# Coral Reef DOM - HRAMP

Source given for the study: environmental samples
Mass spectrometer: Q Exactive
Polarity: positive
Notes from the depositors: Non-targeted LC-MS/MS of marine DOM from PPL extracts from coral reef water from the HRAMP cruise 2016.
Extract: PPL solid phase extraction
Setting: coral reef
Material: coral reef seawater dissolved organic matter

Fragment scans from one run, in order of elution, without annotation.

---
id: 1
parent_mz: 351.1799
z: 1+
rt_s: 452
msms:
  81.070: 17
  83.086: 25
  89.060: 25
  95.086: 17
  105.070: 18
  107.085: 23
  109.101: 26
  119.085: 20
  121.101: 20
  133.101: 21
  159.117: 19
  241.159: 17
  259.168: 19
  269.153: 25
  287.163: 41
  287.199: 16
  305.172: 28
  315.158: 46
  315.195: 21
  333.169: 48
  333.206: 24
  351.178: 100

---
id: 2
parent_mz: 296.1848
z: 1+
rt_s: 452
msms:
  79.054: 19
  81.070: 100
  107.086: 18
  109.065: 74
  109.101: 3
  126.091: 10
  152.107: 8
  153.091: 9
  170.118: 32
  188.128: 21
  233.153: 4
  261.147: 9
  278.176: 12
  279.158: 5
  296.185: 54

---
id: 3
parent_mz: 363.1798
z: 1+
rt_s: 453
msms:
  93.070: 7
  107.086: 13
  119.086: 7
  133.101: 11
  145.101: 13
  149.023: 13
  157.101: 12
  159.117: 14
  171.118: 9
  173.096: 10
  211.148: 12
  253.158: 12
  257.153: 14
  271.170: 14
  281.152: 7
  285.148: 14
  299.165: 22
  317.175: 20
  327.159: 14
  345.169: 34
  345.204: 8
  363.178: 100

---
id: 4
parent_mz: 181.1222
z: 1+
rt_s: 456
msms:
  79.054: 12
  91.054: 3
  93.070: 19
  105.070: 22
  107.086: 100
  121.101: 92
  131.086: 6
  140.068: 3
  149.096: 48
  181.122: 10

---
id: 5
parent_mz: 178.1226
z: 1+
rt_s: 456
msms:
  91.054: 12
  94.065: 3
  119.049: 42
  178.123: 100

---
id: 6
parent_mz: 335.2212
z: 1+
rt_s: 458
msms:
  81.070: 33
  93.070: 47
  95.086: 60
  107.086: 77
  109.101: 52
  119.086: 21
  121.101: 85
  125.096: 22
  133.101: 21
  135.117: 49
  141.055: 25
  145.101: 20
  149.096: 24
  159.117: 19
  177.164: 100
  257.154: 21
  271.169: 19
  289.179: 21
  299.199: 24
  317.174: 28
  317.211: 36
  335.220: 52

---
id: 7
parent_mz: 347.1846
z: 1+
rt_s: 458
msms:
  93.070: 7
  101.060: 9
  105.070: 4
  107.086: 8
  111.044: 18
  129.055: 5
  145.101: 8
  157.102: 8
  171.117: 11
  185.133: 8
  187.096: 34
  187.111: 5
  201.112: 19
  241.158: 8
  269.153: 9
  283.168: 13
  301.179: 11
  311.163: 10
  329.139: 5
  329.174: 21
  329.211: 5
  347.184: 100

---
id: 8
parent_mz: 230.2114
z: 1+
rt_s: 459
msms:
  79.055: 9
  81.070: 30
  83.086: 35
  93.070: 18
  95.086: 41
  97.065: 24
  97.101: 41
  107.085: 22
  109.101: 18
  111.080: 16
  111.117: 11
  121.101: 47
  125.096: 17
  135.117: 27
  139.112: 24
  148.086: 5
  148.120: 9
  177.164: 100
  195.174: 54
  212.201: 24
  213.185: 5
  230.212: 17

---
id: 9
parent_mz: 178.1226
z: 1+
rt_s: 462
msms:
  91.054: 13
  119.049: 44
  178.123: 100

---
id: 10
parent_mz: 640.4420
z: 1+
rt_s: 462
msms:
  96.081: 6
  107.086: 4
  114.091: 31
  174.112: 6
  186.817: 3
  197.991: 3
  248.029: 3
  285.245: 3
  329.890: 3
  368.244: 25
  386.253: 48
  460.293: 6
  463.982: 3
  560.430: 26
  578.441: 23
  596.450: 13
  604.420: 12
  622.431: 36
  640.443: 100

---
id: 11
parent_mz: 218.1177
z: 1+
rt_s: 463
msms:
  97.065: 6
  125.060: 17
  143.073: 4
  144.081: 3
  146.060: 97
  158.097: 48
  162.128: 22
  168.081: 6
  186.091: 100
  190.122: 7
  200.107: 9
  218.118: 35

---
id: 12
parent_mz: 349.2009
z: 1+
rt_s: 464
msms:
  93.070: 12
  95.085: 13
  119.086: 6
  121.101: 10
  123.081: 13
  133.101: 12
  145.101: 11
  149.096: 11
  157.101: 13
  159.117: 11
  189.128: 11
  211.148: 10
  225.164: 10
  257.153: 11
  285.148: 15
  285.184: 19
  303.158: 10
  303.194: 11
  313.178: 13
  331.153: 15
  331.190: 36
  349.199: 100

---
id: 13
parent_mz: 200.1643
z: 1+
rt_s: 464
msms:
  79.054: 7
  81.070: 98
  83.086: 6
  85.065: 52
  88.969: 6
  91.054: 11
  95.086: 100
  97.065: 10
  99.080: 8
  105.070: 17
  119.086: 14
  121.101: 12
  123.117: 18
  128.951: 42
  135.945: 13
  137.132: 11
  146.961: 20
  147.117: 55
  158.961: 17
  165.127: 44
  183.138: 27
  200.164: 8

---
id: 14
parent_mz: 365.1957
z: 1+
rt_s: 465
msms:
  107.086: 14
  119.086: 7
  121.101: 14
  145.101: 7
  151.076: 7
  157.101: 8
  159.117: 19
  171.116: 8
  173.133: 16
  185.096: 8
  217.122: 12
  255.175: 8
  277.180: 14
  283.169: 8
  287.163: 14
  301.179: 24
  305.173: 8
  319.188: 7
  329.175: 25
  333.168: 7
  347.186: 26
  365.194: 100

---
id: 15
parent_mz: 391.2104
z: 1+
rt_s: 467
msms:
  119.086: 3
  145.101: 3
  149.023: 84
  167.033: 7
  303.193: 6
  327.195: 4
  355.190: 5
  359.184: 3
  373.160: 3
  373.200: 8
  391.209: 100

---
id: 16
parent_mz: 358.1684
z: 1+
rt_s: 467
msms:
  80.050: 14
  81.070: 14
  94.065: 12
  95.086: 13
  97.011: 9
  111.026: 9
  112.021: 22
  126.037: 19
  137.042: 8
  138.037: 41
  151.057: 10
  152.053: 20
  158.027: 32
  172.043: 9
  178.159: 13
  184.043: 20
  193.104: 9
  198.058: 25
  210.131: 19
  236.147: 53
  282.152: 100
  358.168: 31

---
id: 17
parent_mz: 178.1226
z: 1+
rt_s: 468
msms:
  91.054: 12
  119.049: 40
  178.123: 100

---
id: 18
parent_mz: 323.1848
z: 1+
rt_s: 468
msms:
  81.070: 16
  93.070: 8
  95.086: 14
  109.101: 7
  119.086: 14
  121.101: 15
  133.101: 16
  135.117: 14
  159.117: 8
  161.096: 14
  161.132: 7
  171.117: 7
  185.133: 14
  191.106: 7
  203.107: 7
  245.153: 23
  259.168: 19
  287.164: 25
  291.156: 13
  291.251: 16
  305.174: 36
  323.184: 100

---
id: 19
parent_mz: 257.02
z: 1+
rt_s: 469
msms:
  86.060: 79
  109.101: 4
  140.068: 4
  172.956: 100
  230.013: 40

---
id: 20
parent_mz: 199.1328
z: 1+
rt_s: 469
msms:
  79.054: 9
  81.070: 8
  93.070: 16
  95.086: 4
  97.065: 3
  100.076: 4
  105.070: 22
  106.992: 5
  107.086: 94
  109.065: 27
  111.044: 8
  121.101: 100
  125.003: 10
  125.096: 4
  131.085: 12
  139.112: 10
  149.096: 91
  158.003: 6
  167.107: 27
  181.122: 27

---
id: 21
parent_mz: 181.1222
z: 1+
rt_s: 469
msms:
  79.054: 13
  91.054: 3
  93.070: 21
  105.070: 23
  107.086: 100
  121.101: 94
  123.081: 4
  131.086: 6
  135.117: 7
  137.054: 3
  140.068: 12
  149.096: 52
  163.112: 5
  181.122: 16

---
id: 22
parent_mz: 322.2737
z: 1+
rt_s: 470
msms:
  130.159: 1
  138.128: 21
  155.143: 1
  198.149: 6
  290.247: 14
  304.196: 1
  322.274: 100

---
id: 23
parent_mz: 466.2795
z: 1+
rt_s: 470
msms:
  84.045: 10
  102.055: 15
  124.076: 6
  142.086: 7
  222.149: 5
  234.149: 9
  448.270: 100
  466.281: 69

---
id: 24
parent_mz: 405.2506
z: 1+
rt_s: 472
msms:
  107.085: 4
  171.117: 4
  214.120: 100
  255.137: 3
  295.168: 4
  323.164: 4
  341.172: 4
  345.169: 4
  387.179: 12
  387.219: 3

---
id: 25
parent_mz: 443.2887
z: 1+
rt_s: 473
msms:
  81.070: 3
  95.085: 3
  107.086: 4
  145.101: 3
  252.157: 100

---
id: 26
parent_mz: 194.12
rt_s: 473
msms:
  107.049: 4
  119.049: 4
  120.053: 17
  121.055: 18
  135.044: 49
  194.118: 100

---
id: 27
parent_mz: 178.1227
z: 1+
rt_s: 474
msms:
  91.054: 13
  119.049: 43
  163.045: 1
  178.123: 100

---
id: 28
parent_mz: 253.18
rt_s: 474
msms:
  81.070: 16
  85.065: 100
  93.070: 11
  107.086: 29
  109.101: 12
  113.060: 39
  119.086: 18
  121.101: 14
  123.117: 18
  125.096: 19
  133.101: 17
  147.117: 12
  159.117: 22
  177.128: 12
  193.122: 12
  199.148: 12
  209.154: 34
  217.123: 12
  217.159: 18
  235.133: 18
  235.170: 21
  253.181: 47

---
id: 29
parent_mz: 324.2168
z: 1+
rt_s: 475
msms:
  95.049: 4
  109.065: 45
  109.101: 80
  127.112: 3
  137.096: 5
  151.076: 100
  155.107: 3
  203.143: 3
  231.139: 4
  233.117: 5
  289.179: 12

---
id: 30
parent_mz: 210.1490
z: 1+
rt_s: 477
msms:
  83.086: 5
  86.956: 6
  86.964: 5
  96.045: 43
  111.044: 32
  128.071: 89
  151.039: 4
  168.077: 12
  192.102: 11
  210.149: 100

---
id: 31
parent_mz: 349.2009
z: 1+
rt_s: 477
msms:
  95.085: 10
  107.086: 6
  109.065: 6
  119.086: 6
  121.101: 7
  133.101: 6
  145.102: 6
  157.101: 6
  159.117: 14
  171.117: 12
  173.132: 10
  201.127: 12
  257.154: 6
  271.169: 6
  285.147: 13
  285.184: 19
  303.158: 11
  303.195: 6
  313.178: 14
  331.153: 14
  331.190: 22
  349.199: 100

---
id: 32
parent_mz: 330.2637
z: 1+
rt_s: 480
msms:
  95.086: 10
  107.086: 11
  119.086: 20
  121.101: 10
  133.101: 13
  143.086: 16
  147.117: 19
  157.102: 31
  159.117: 85
  161.096: 16
  161.133: 10
  171.117: 8
  173.133: 56
  175.112: 9
  175.148: 9
  177.127: 15
  187.149: 17
  199.148: 58
  205.159: 9
  217.159: 78
  235.169: 100
  253.180: 37

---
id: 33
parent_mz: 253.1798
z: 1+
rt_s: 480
msms:
  85.065: 32
  95.086: 18
  105.070: 24
  107.086: 23
  119.086: 41
  121.101: 22
  131.086: 17
  133.101: 40
  143.086: 22
  147.117: 38
  157.101: 39
  159.117: 100
  161.096: 30
  167.993: 19
  168.997: 20
  173.133: 80
  177.128: 23
  187.148: 20
  193.122: 16
  199.148: 56
  217.159: 55
  235.169: 43

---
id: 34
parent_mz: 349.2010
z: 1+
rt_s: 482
msms:
  81.070: 5
  93.070: 5
  95.086: 9
  107.086: 6
  109.065: 6
  119.086: 11
  121.101: 9
  133.102: 6
  145.101: 11
  159.117: 6
  161.096: 6
  177.092: 5
  197.133: 11
  257.153: 6
  271.168: 11
  285.148: 9
  285.185: 16
  303.194: 12
  313.179: 11
  331.153: 9
  331.190: 21
  349.199: 100

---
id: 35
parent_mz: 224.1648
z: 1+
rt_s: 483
msms:
  91.054: 2
  93.070: 20
  119.049: 3
  121.065: 11
  125.071: 3
  135.117: 3
  137.964: 3
  150.091: 3
  152.107: 3
  155.975: 10
  163.099: 3
  164.107: 30
  165.055: 22
  177.956: 3
  178.123: 3
  180.136: 2
  182.995: 2
  200.972: 4
  206.154: 74
  224.164: 100

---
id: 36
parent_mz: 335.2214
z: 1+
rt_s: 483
msms:
  95.086: 20
  107.086: 22
  109.101: 23
  119.085: 20
  121.101: 26
  133.101: 23
  145.101: 19
  159.117: 32
  161.096: 22
  173.132: 33
  205.122: 19
  217.122: 18
  219.138: 20
  243.137: 25
  271.169: 19
  289.180: 23
  299.164: 18
  299.200: 54
  305.210: 25
  317.174: 31
  317.211: 81
  335.220: 100

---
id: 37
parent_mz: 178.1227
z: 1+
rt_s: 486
msms:
  91.054: 12
  119.049: 40
  178.123: 100

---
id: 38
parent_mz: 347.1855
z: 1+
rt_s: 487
msms:
  81.070: 6
  93.070: 9
  95.086: 4
  107.085: 5
  119.085: 5
  121.101: 4
  145.101: 10
  147.117: 5
  169.102: 4
  171.117: 5
  199.112: 5
  241.158: 4
  255.174: 5
  269.153: 6
  273.185: 4
  283.169: 11
  301.181: 18
  311.165: 9
  329.139: 5
  329.174: 26
  329.210: 5
  347.184: 100

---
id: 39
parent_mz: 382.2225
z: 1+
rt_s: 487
msms:
  81.070: 5
  125.060: 6
  139.076: 8
  147.117: 10
  161.132: 6
  193.123: 4
  195.137: 8
  217.123: 5
  221.118: 4
  245.117: 5
  245.190: 5
  255.174: 6
  273.185: 19
  283.169: 7
  291.195: 20
  301.179: 26
  319.189: 18
  329.173: 5
  347.186: 100
  365.197: 50

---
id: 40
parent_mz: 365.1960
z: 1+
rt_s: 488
msms:
  81.070: 19
  97.065: 15
  119.086: 12
  125.060: 17
  133.101: 16
  139.075: 21
  145.101: 15
  147.117: 25
  159.117: 15
  161.132: 23
  171.117: 14
  195.138: 16
  217.123: 22
  255.174: 15
  273.185: 41
  283.169: 26
  291.195: 27
  301.179: 57
  319.190: 28
  329.173: 16
  347.186: 100
  365.196: 40

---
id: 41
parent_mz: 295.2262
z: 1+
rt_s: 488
msms:
  79.055: 8
  81.070: 16
  91.054: 7
  93.070: 16
  95.049: 11
  95.086: 15
  97.101: 6
  99.080: 19
  107.085: 14
  109.101: 8
  119.085: 8
  121.101: 16
  133.101: 8
  135.116: 6
  137.096: 8
  147.117: 7
  151.112: 23
  161.132: 7
  163.112: 6
  179.143: 8
  277.216: 80
  295.226: 100

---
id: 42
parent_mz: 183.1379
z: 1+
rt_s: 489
msms:
  81.070: 4
  91.054: 7
  93.070: 100
  105.070: 8
  107.086: 5
  123.117: 7
  125.096: 77
  133.101: 58
  151.112: 24
  183.138: 4

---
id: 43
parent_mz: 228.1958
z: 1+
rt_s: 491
msms:
  81.070: 37
  83.086: 41
  93.070: 16
  95.086: 100
  97.065: 8
  97.101: 29
  105.070: 8
  107.086: 12
  109.101: 64
  111.080: 9
  119.086: 22
  123.117: 11
  133.101: 29
  137.096: 9
  147.117: 14
  151.112: 9
  151.148: 15
  163.941: 9
  175.148: 76
  193.159: 39
  211.170: 10
  228.196: 13

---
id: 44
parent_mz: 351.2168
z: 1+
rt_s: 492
msms:
  81.070: 14
  90.977: 16
  95.086: 27
  105.070: 15
  107.086: 18
  109.101: 20
  119.086: 19
  133.101: 20
  135.117: 19
  145.102: 19
  171.117: 16
  195.138: 16
  217.123: 14
  259.169: 14
  269.190: 17
  287.163: 15
  287.200: 41
  305.210: 24
  315.196: 49
  333.168: 15
  333.206: 34
  351.215: 100

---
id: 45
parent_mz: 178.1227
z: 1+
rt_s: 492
msms:
  91.054: 12
  119.049: 43
  178.123: 100

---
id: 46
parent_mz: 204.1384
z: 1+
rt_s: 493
msms:
  122.060: 4
  130.065: 12
  143.073: 4
  144.081: 4
  157.089: 10
  172.112: 100
  204.138: 13

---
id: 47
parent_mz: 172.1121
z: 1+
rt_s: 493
msms:
  89.940: 4
  116.107: 100
  130.062: 8
  130.967: 13
  144.081: 5
  148.977: 17
  157.089: 12
  172.112: 86

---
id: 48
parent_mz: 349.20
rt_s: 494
msms:
  93.070: 6
  109.101: 14
  119.086: 8
  121.101: 7
  133.101: 7
  145.102: 7
  163.075: 6
  163.112: 7
  171.118: 14
  175.075: 6
  203.107: 6
  211.149: 6
  253.158: 6
  271.132: 6
  271.170: 7
  285.184: 17
  289.179: 7
  299.166: 7
  303.195: 15
  313.180: 13
  331.189: 21
  349.199: 100

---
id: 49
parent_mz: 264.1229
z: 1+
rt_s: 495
msms:
  79.055: 4
  91.055: 4
  95.050: 5
  131.086: 8
  135.044: 20
  138.055: 18
  145.102: 5
  147.117: 5
  148.075: 6
  152.912: 4
  158.096: 9
  162.055: 8
  173.097: 5
  176.071: 10
  176.107: 21
  187.076: 7
  190.124: 8
  204.103: 18
  218.118: 49
  246.112: 35
  264.124: 100

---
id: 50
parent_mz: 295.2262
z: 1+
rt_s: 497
msms:
  81.070: 23
  90.977: 14
  93.070: 17
  95.050: 16
  95.086: 18
  97.101: 23
  105.070: 13
  107.086: 28
  109.065: 15
  109.102: 24
  119.086: 20
  121.102: 20
  125.096: 25
  133.102: 15
  135.117: 15
  147.117: 14
  149.097: 15
  165.128: 28
  189.113: 26
  235.131: 26
  277.215: 63
  295.227: 100

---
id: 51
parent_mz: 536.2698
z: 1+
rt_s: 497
msms:
  101.060: 7
  111.044: 20
  129.055: 8
  169.086: 7
  187.097: 100
  373.186: 21
  501.236: 4

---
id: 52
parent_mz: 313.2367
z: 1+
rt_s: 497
msms:
  81.070: 34
  85.101: 73
  91.054: 13
  93.070: 25
  95.086: 34
  97.101: 13
  99.080: 14
  105.070: 18
  107.086: 22
  109.101: 15
  113.096: 100
  119.086: 13
  121.101: 35
  139.112: 21
  147.117: 17
  149.096: 13
  155.107: 22
  165.127: 28
  167.107: 14
  183.139: 13
  277.216: 56
  295.226: 86

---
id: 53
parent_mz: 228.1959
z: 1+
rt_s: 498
msms:
  81.070: 42
  83.086: 41
  85.065: 7
  93.070: 14
  95.086: 100
  97.065: 9
  97.101: 27
  107.086: 9
  109.101: 69
  111.081: 9
  119.086: 15
  121.102: 6
  123.117: 9
  133.101: 24
  137.096: 9
  147.117: 13
  149.133: 11
  151.148: 13
  175.148: 84
  193.159: 31
  211.170: 11
  228.196: 14

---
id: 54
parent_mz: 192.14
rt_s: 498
msms:
  91.054: 3
  100.076: 7
  105.070: 3
  119.049: 96
  128.019: 13
  132.089: 3
  133.065: 7
  133.101: 4
  134.105: 12
  174.136: 6
  192.138: 100

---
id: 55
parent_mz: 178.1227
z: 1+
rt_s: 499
msms:
  91.054: 12
  119.049: 40
  178.123: 100

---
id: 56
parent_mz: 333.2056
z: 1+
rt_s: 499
msms:
  93.070: 7
  95.085: 18
  105.070: 10
  107.086: 20
  109.102: 18
  121.101: 17
  133.102: 7
  135.117: 19
  147.117: 10
  149.060: 7
  159.118: 7
  171.117: 9
  173.133: 7
  195.117: 7
  213.127: 10
  255.137: 8
  269.154: 9
  287.200: 8
  297.184: 15
  315.157: 15
  315.195: 24
  333.205: 100

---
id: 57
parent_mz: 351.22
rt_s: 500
msms:
  81.070: 8
  90.977: 16
  93.070: 6
  95.086: 8
  109.101: 8
  119.086: 17
  121.101: 9
  133.101: 7
  135.081: 8
  135.117: 8
  159.117: 8
  173.096: 7
  173.133: 8
  175.112: 9
  213.127: 6
  231.138: 7
  287.200: 8
  315.194: 8
  315.231: 10
  319.154: 7
  333.206: 10
  351.215: 100

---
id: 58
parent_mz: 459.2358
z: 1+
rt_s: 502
msms:
  95.085: 4
  107.085: 4
  339.194: 100
  399.215: 47
  459.234: 38

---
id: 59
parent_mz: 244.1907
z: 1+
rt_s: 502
msms:
  81.070: 5
  83.086: 8
  93.070: 6
  97.065: 4
  107.086: 4
  149.133: 23
  159.117: 6
  166.159: 19
  167.143: 13
  184.169: 4
  212.165: 100

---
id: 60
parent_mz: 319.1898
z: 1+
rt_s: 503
msms:
  81.070: 14
  93.070: 13
  95.085: 18
  107.085: 18
  109.101: 15
  119.085: 15
  121.101: 8
  132.081: 7
  133.101: 18
  145.101: 16
  147.117: 14
  157.101: 15
  159.117: 17
  161.096: 8
  185.133: 7
  199.111: 7
  203.144: 11
  255.175: 13
  287.127: 14
  301.179: 23
  301.215: 13
  319.188: 100
